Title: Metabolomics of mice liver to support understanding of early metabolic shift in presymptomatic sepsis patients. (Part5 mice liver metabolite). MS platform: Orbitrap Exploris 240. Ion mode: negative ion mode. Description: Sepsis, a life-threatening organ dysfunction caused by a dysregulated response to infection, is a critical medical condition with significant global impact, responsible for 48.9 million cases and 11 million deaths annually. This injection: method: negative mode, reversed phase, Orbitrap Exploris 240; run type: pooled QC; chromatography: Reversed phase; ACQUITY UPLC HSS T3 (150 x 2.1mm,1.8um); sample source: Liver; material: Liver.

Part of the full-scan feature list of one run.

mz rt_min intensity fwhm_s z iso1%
380.031 5.81 1.0e5 3 - -
380.183 5.81 9.6e4 3 1 20
370.002 5.81 8.8e4 3 - -
350.172 5.81 6.7e4 3 - -
359.974 5.81 4.2e4 3 - -
247.112 5.82 2.3e5 3 - -
382.101 5.82 1.2e5 3 - -
272.162 5.82 3.8e4 3 - -
286.177 5.83 7.5e4 4 - -
456.294 5.84 7.0e4 3 - -
285.909 5.84 4.5e4 20 - -
322.002 5.84 4.0e4 3 - -
245.114 5.85 1.7e5 3 - -
366.015 5.85 1.1e5 3 - -
355.987 5.85 9.6e4 3 - -
227.104 5.85 8.9e4 3 - -
130.087 5.85 4.9e4 3 - -
475.220 5.85 4.4e4 3 - -
325.989 5.86 2.6e5 3 - -
371.230 5.86 2.2e5 3 - -
327.986 5.86 2.0e5 3 - -
338.015 5.86 1.3e5 2 - -
301.049 5.86 1.2e5 3 - -
291.021 5.86 9.9e4 3 - -
167.928 5.86 9.6e4 21 - -
326.998 5.86 7.6e4 2 - -
511.793 5.86 6.0e4 22 1 23
303.050 5.86 5.7e4 3 - -
212.882 5.86 4.3e4 28 - -
317.093 5.86 3.8e4 3 - -
446.979 5.87 6.8e4 3 - -
494.790 5.87 5.5e4 35 - -
320.023 5.88 2.0e5 3 - -
330.052 5.88 1.9e5 3 - -
288.156 5.88 1.1e5 3 - -
345.128 5.88 8.8e4 2 - -
356.000 5.88 8.1e4 3 - -
322.020 5.88 6.9e4 3 - -
331.060 5.88 6.8e4 3 - -
333.060 5.88 5.1e4 3 - -
357.997 5.88 4.9e4 3 - -
239.903 5.90 1.8e5 57 - -
304.130 5.90 1.1e5 3 - -
302.161 5.90 5.7e4 3 - -
299.122 5.90 5.3e4 3 - -
153.900 5.91 1.4e5 61 - -
587.245 5.91 8.7e4 3 2 61
381.155 5.91 5.9e4 3 - -
279.084 5.92 1.1e5 3 - -
316.801 5.92 7.8e4 33 - -
459.171 5.92 6.7e4 3 - -
250.884 5.92 5.3e4 50 - -
345.178 5.92 4.6e4 6 - -
318.110 5.92 3.9e4 3 - -
238.875 5.93 4.9e4 20 - -
233.861 5.93 4.6e4 20 - -
358.198 5.94 7.3e4 3 - -
343.130 5.94 5.3e4 3 - -
124.886 5.94 3.6e4 53 - -
374.078 5.95 1.9e5 3 - -
364.049 5.95 1.5e5 3 - -
311.107 5.95 1.4e5 3 - -
354.021 5.95 7.3e4 3 - -
355.029 5.95 7.3e4 3 - -
329.081 5.95 6.5e4 3 - -
286.177 5.95 5.9e4 3 - -
174.865 5.95 5.1e4 65 - -
155.897 5.95 4.6e4 59 - -
319.052 5.95 4.6e4 3 - -
366.046 5.95 4.5e4 3 - -
356.018 5.95 4.2e4 3 - -
136.872 5.95 4.1e4 45 - -
265.877 5.95 4.1e4 19 - -
538.165 5.96 1.9e5 3 - -
197.890 5.96 1.3e5 66 - -
187.842 5.96 4.0e4 35 - -
699.424 5.99 1.2e5 3 2 80
241.120 5.99 1.1e5 3 - -
313.049 5.99 7.9e4 3 - -
358.047 5.99 7.8e4 3 - -
281.112 5.99 7.1e4 3 - -
788.864 5.99 6.1e4 3 2 130
373.123 5.99 6.0e4 3 - -
130.875 5.99 5.6e4 44 - -
722.928 5.99 5.3e4 3 - -
535.265 5.99 4.3e4 2 - -
349.026 5.99 4.0e4 3 - -
407.157 6.00 2.6e5 3 1 18
350.172 6.00 9.6e4 3 - -
330.203 6.00 5.9e4 3 - -
267.081 6.01 6.2e4 3 - -
458.226 6.01 5.8e4 3 - -
130.087 6.02 1.1e5 3 - -
267.096 6.02 6.7e4 3 - -
345.039 6.02 5.3e4 3 - -
299.034 6.02 5.1e4 3 - -
506.223 6.02 3.5e4 3 - -
843.495 6.03 1.9e5 3 - -
414.186 6.03 9.8e4 3 - -
582.191 6.03 9.2e4 2 - -
332.125 6.03 7.6e4 3 - -
227.140 6.04 1.6e5 15 1 12
240.135 6.04 5.6e4 3 - -
373.173 6.04 5.2e4 3 - -
112.989 6.04 3.7e4 5 - -
321.985 6.05 9.3e4 3 - -
332.014 6.05 8.1e4 3 - -
199.109 6.05 6.0e4 3 - -
361.155 6.05 4.8e4 5 - -
357.961 6.05 4.4e4 3 - -
318.167 6.05 4.1e4 3 - -
536.200 6.06 9.5e4 3 - -
734.385 6.06 9.1e4 3 - -
350.021 6.06 7.0e4 3 - -
339.992 6.06 5.3e4 3 - -
371.230 6.06 3.5e4 3 - -
467.263 6.08 4.7e4 3 - -
715.419 6.09 7.8e4 3 2 111
334.144 6.09 7.5e4 3 - -
378.039 6.09 6.6e4 2 - -
320.129 6.09 5.8e4 3 - -
151.884 6.09 5.7e4 58 - -
865.983 6.09 5.4e4 3 2 107
302.172 6.10 8.9e4 3 - -
318.149 6.10 8.7e4 3 - -
171.012 6.10 7.3e4 7 - -
671.369 6.10 6.5e4 3 - -
366.167 6.10 3.7e4 4 - -
344.183 6.10 3.7e4 3 - -
172.868 6.11 2.6e5 67 - -
330.204 6.11 1.6e5 3 1 25
708.384 6.11 9.8e4 3 2 65
204.897 6.11 6.1e4 65 - -
206.855 6.11 3.9e4 7 - -
315.117 6.12 1.1e5 5 - -
357.251 6.12 1.1e5 3 - -
195.874 6.12 8.1e4 58 - -
674.343 6.12 5.5e4 2 2 57
201.124 6.12 5.4e4 5 - -
406.050 6.13 1.9e5 3 - -
396.021 6.13 1.5e5 2 - -
288.157 6.13 1.3e5 4 - -
599.316 6.13 1.0e5 3 2 44
346.162 6.13 8.1e4 3 - -
320.162 6.13 8.0e4 3 - -
247.130 6.13 4.1e4 5 - -
636.342 6.14 1.3e5 3 2 78
358.198 6.14 8.3e4 3 - -
274.120 6.14 8.1e4 3 - -
375.121 6.14 6.0e4 3 - -
408.178 6.14 5.0e4 3 - -
852.370 6.14 3.7e4 3 - -
703.379 6.14 3.7e4 3 - -
349.013 6.15 2.2e5 3 - -
348.005 6.15 1.6e5 3 - -
300.193 6.15 1.6e5 3 1 10
260.104 6.15 1.0e5 3 - -
338.984 6.15 8.8e4 3 - -
271.070 6.15 7.2e4 2 - -
350.172 6.15 6.3e4 3 - -
417.000 6.15 6.0e4 3 - -
472.278 6.15 5.5e4 3 - -
414.186 6.15 5.3e4 3 - -
494.943 6.15 4.8e4 3 - -
431.287 6.15 4.0e4 3 - -
156.103 6.15 3.9e4 6 - -
364.049 6.16 1.9e5 3 1 13
385.257 6.16 1.6e5 3 - -
355.028 6.16 1.2e5 3 - -
319.052 6.16 9.6e4 3 - -
329.081 6.16 8.8e4 3 - -
366.215 6.16 8.5e4 3 - -
297.143 6.16 5.9e4 3 - -
642.322 6.16 5.7e4 3 - -
357.025 6.16 5.7e4 3 - -
354.021 6.16 5.3e4 6 - -
438.073 6.16 5.2e4 3 - -
343.148 6.16 4.4e4 3 - -
145.051 6.18 9.0e4 3 - -
552.782 6.18 8.2e4 3 2 62
402.150 6.18 6.6e4 3 - -
181.051 6.18 4.6e4 3 - -
318.167 6.18 3.7e4 3 - -
315.927 6.19 1.0e5 3 - -
117.056 6.19 8.5e4 4 - -
279.951 6.19 7.0e4 3 - -
142.051 6.19 6.3e4 3 - -
148.044 6.19 5.6e4 3 - -
243.033 6.19 4.3e4 3 - -
370.002 6.20 1.9e5 3 - -
364.036 6.20 1.4e5 3 - -
379.112 6.20 1.3e5 3 - -
354.008 6.20 1.1e5 3 - -
325.005 6.20 1.1e5 3 - -
335.034 6.20 1.0e5 3 - -
359.974 6.20 7.1e4 3 - -
365.043 6.20 6.9e4 2 - -
360.981 6.20 6.8e4 3 - -
371.999 6.20 6.4e4 3 - -
303.096 6.20 6.1e4 3 - -
761.432 6.20 4.2e4 3 - -
272.162 6.21 5.9e4 3 - -
316.151 6.21 3.8e4 4 - -
454.267 6.22 1.6e5 3 - -
388.173 6.22 9.9e4 2 - -
740.410 6.22 8.8e4 3 - -
360.178 6.22 4.7e4 3 - -
392.182 6.22 3.9e4 3 - -
94.917 6.22 3.9e4 76 - -
248.887 6.23 1.7e5 48 - -
261.864 6.23 4.1e4 33 - -
400.134 6.24 9.9e4 3 - -
322.118 6.24 7.1e4 3 - -
436.134 6.24 6.2e4 3 - -
695.908 6.24 5.1e4 3 - -
406.050 6.25 1.3e5 3 - -
322.141 6.25 1.3e5 3 - -
330.167 6.25 9.8e4 5 - -
396.021 6.25 9.1e4 3 - -
791.958 6.25 8.3e4 3 2 95
341.183 6.25 4.7e4 4 - -
347.033 6.25 4.5e4 3 - -
444.196 6.26 1.5e5 3 - -
706.390 6.26 1.2e5 2 - -
635.341 6.26 1.2e5 3 - -
407.157 6.26 1.0e5 5 - -
366.180 6.26 9.8e4 3 - -
549.268 6.26 8.6e4 3 - -
713.351 6.26 6.0e4 3 - -
354.090 6.28 1.6e5 3 - -
381.108 6.28 1.2e5 2 - -
759.889 6.28 8.3e4 3 - -
243.890 6.28 6.3e4 44 - -
432.106 6.29 2.7e5 3 - -
261.088 6.29 2.5e5 3 - -
356.086 6.29 6.1e4 3 - -
286.087 6.29 5.9e4 3 - -
324.835 6.29 3.8e4 23 - -
301.914 6.30 1.8e5 3 1 15
302.172 6.30 1.6e5 3 - -
273.146 6.30 1.4e5 3 - -
338.149 6.30 1.1e5 3 - -
308.864 6.30 7.2e4 81 - -
372.214 6.30 7.2e4 3 - -
282.989 6.30 6.2e4 3 - -
358.198 6.30 4.0e4 3 - -
214.926 6.30 3.9e4 71 - -
178.880 6.30 3.8e4 39 - -
300.193 6.31 1.3e5 4 - -
163.929 6.31 9.2e4 104 - -
509.213 6.31 8.6e4 3 - -
414.186 6.31 6.1e4 4 - -
369.178 6.31 5.4e4 4 - -
450.095 6.31 5.3e4 3 - -
330.203 6.31 3.5e4 5 - -
355.028 6.32 2.4e5 3 - -
297.143 6.32 2.2e5 3 - -
343.148 6.32 2.1e5 3 - -
328.073 6.32 1.7e5 3 - -
357.025 6.32 1.5e5 3 - -
356.018 6.32 1.5e5 3 - -
475.011 6.32 1.3e5 2 - -
397.068 6.32 1.2e5 3 - -
331.081 6.32 1.2e5 3 - -
372.083 6.32 1.2e5 3 - -
345.125 6.32 1.1e5 3 - -
321.049 6.32 9.8e4 3 - -
378.035 6.32 9.3e4 3 - -
671.385 6.32 9.3e4 3 - -
365.130 6.32 8.7e4 3 - -
498.341 6.32 7.6e4 3 - -
387.056 6.32 7.3e4 3 - -
362.054 6.32 7.2e4 3 - -
442.066 6.32 7.0e4 3 - -
336.170 6.32 6.9e4 3 - -
433.045 6.32 6.3e4 3 - -
158.082 6.32 5.9e4 3 - -
789.318 6.32 5.7e4 2 - -
733.847 6.32 5.5e4 3 - -
377.027 6.32 5.1e4 3 - -
342.058 6.32 5.1e4 3 - -
333.077 6.32 5.1e4 3 - -
432.037 6.32 4.6e4 3 - -
415.220 6.32 4.5e4 5 - -
293.151 6.33 2.1e5 3 - -
407.193 6.33 1.9e5 3 1 26
366.214 6.33 1.0e5 3 - -
390.167 6.33 1.0e5 3 - -
267.081 6.34 7.8e4 3 - -
687.312 6.34 6.6e4 3 2 48
748.869 6.34 5.8e4 3 2 97
356.144 6.34 3.5e4 3 - -
676.325 6.35 2.6e5 3 2 88
290.115 6.35 2.0e5 3 - -
366.180 6.35 3.9e4 3 - -
193.877 6.37 1.7e5 83 - -
462.182 6.37 1.6e5 3 1 25
582.326 6.37 1.6e5 3 - -
121.029 6.37 9.6e4 4 - -
869.452 6.37 7.7e4 3 - -
471.189 6.37 7.6e4 3 - -
724.880 6.37 5.2e4 3 2 72
910.464 6.37 4.9e4 3 - -
505.192 6.37 4.1e4 3 - -
165.019 6.38 1.8e5 5 - -
317.126 6.38 8.8e4 2 - -
408.063 6.38 8.2e4 2 - -
259.130 6.38 7.4e4 2 - -
398.034 6.38 5.5e4 3 - -
804.898 6.38 4.3e4 3 - -
327.135 6.39 1.6e5 3 - -
182.897 6.39 1.5e5 106 - -
364.188 6.39 1.2e5 5 - -
92.920 6.39 1.1e5 100 - -
630.289 6.39 1.0e5 2 - -
331.141 6.39 9.4e4 3 - -
260.104 6.39 4.0e4 3 - -
134.914 6.39 4.0e4 31 - -
149.887 6.40 1.6e5 67 - -
808.476 6.40 5.8e4 3 2 98
270.971 6.40 4.3e4 77 - -
401.204 6.40 4.3e4 3 - -
274.120 6.41 9.4e4 3 - -
372.214 6.41 5.6e4 5 - -
277.123 6.42 1.9e5 3 - -
313.100 6.42 1.3e5 3 - -
300.193 6.42 7.5e4 3 - -
340.118 6.42 7.1e4 3 - -
152.978 6.42 5.8e4 59 - -
414.186 6.42 4.6e4 3 - -
537.242 6.43 9.1e4 3 - -
784.379 6.43 7.8e4 3 2 80
834.484 6.43 6.1e4 3 - -
385.246 6.43 6.0e4 3 - -
647.327 6.43 5.9e4 3 - -
267.947 6.44 8.2e4 2 - -
390.170 6.44 7.2e4 3 - -
367.013 6.45 2.4e5 3 - -
268.096 6.45 1.5e5 3 - -
331.036 6.45 1.3e5 3 - -
158.082 6.45 1.0e5 3 - -
407.144 6.45 9.0e4 3 - -
383.047 6.45 9.0e4 3 - -
393.076 6.45 8.1e4 3 - -
356.984 6.45 8.1e4 3 - -
438.073 6.45 8.1e4 3 - -
369.009 6.45 7.0e4 3 - -
321.007 6.45 6.7e4 3 - -
428.045 6.45 6.6e4 3 - -
278.125 6.45 5.0e4 4 - -
377.041 6.47 2.1e5 3 - -
213.964 6.47 1.3e5 4 - -
332.125 6.47 7.6e4 3 - -
314.209 6.47 7.2e4 3 - -
172.098 6.47 4.0e4 3 - -
348.160 6.48 7.9e4 3 - -
428.288 6.48 4.8e4 3 - -
246.992 6.48 4.7e4 3 - -
702.369 6.48 4.5e4 3 - -
388.094 6.49 1.9e5 3 - -
357.214 6.49 1.8e5 3 - -
378.065 6.49 1.3e5 3 - -
332.165 6.49 8.3e4 3 - -
375.170 6.49 7.5e4 3 - -
154.974 6.49 3.8e4 73 - -
531.279 6.50 1.5e5 3 - -
504.260 6.50 1.4e5 3 - -
456.294 6.50 8.4e4 2 - -
468.283 6.50 6.7e4 3 - -
519.207 6.50 3.7e4 7 - -
375.121 6.51 2.7e5 3 - -
396.021 6.51 2.6e5 3 - -
754.447 6.51 1.2e5 3 - -
271.166 6.51 8.2e4 3 - -
351.024 6.51 7.4e4 3 - -
329.115 6.51 6.2e4 3 - -
644.305 6.51 6.0e4 3 - -
387.000 6.51 5.9e4 3 - -
371.266 6.51 3.7e4 3 - -
499.239 6.52 1.3e5 5 1 31
307.130 6.52 1.1e5 3 - -
318.110 6.52 7.8e4 3 - -
421.223 6.52 7.7e4 5 - -
614.315 6.52 7.4e4 3 - -
392.219 6.52 7.4e4 2 - -
448.242 6.52 5.3e4 5 - -
362.056 6.52 4.6e4 3 - -
257.049 6.52 4.5e4 4 - -
390.002 6.52 4.3e4 3 - -
431.251 6.52 3.6e4 4 - -
377.133 6.53 1.9e5 3 - -
363.065 6.53 1.9e5 3 - -
544.299 6.53 1.7e5 3 - -
353.036 6.53 1.7e5 3 - -
389.013 6.53 1.6e5 3 1 17
331.128 6.53 1.3e5 3 - -
365.065 6.53 1.1e5 3 - -
431.052 6.53 8.5e4 3 - -
388.005 6.53 8.3e4 3 - -
399.115 6.53 8.0e4 3 - -
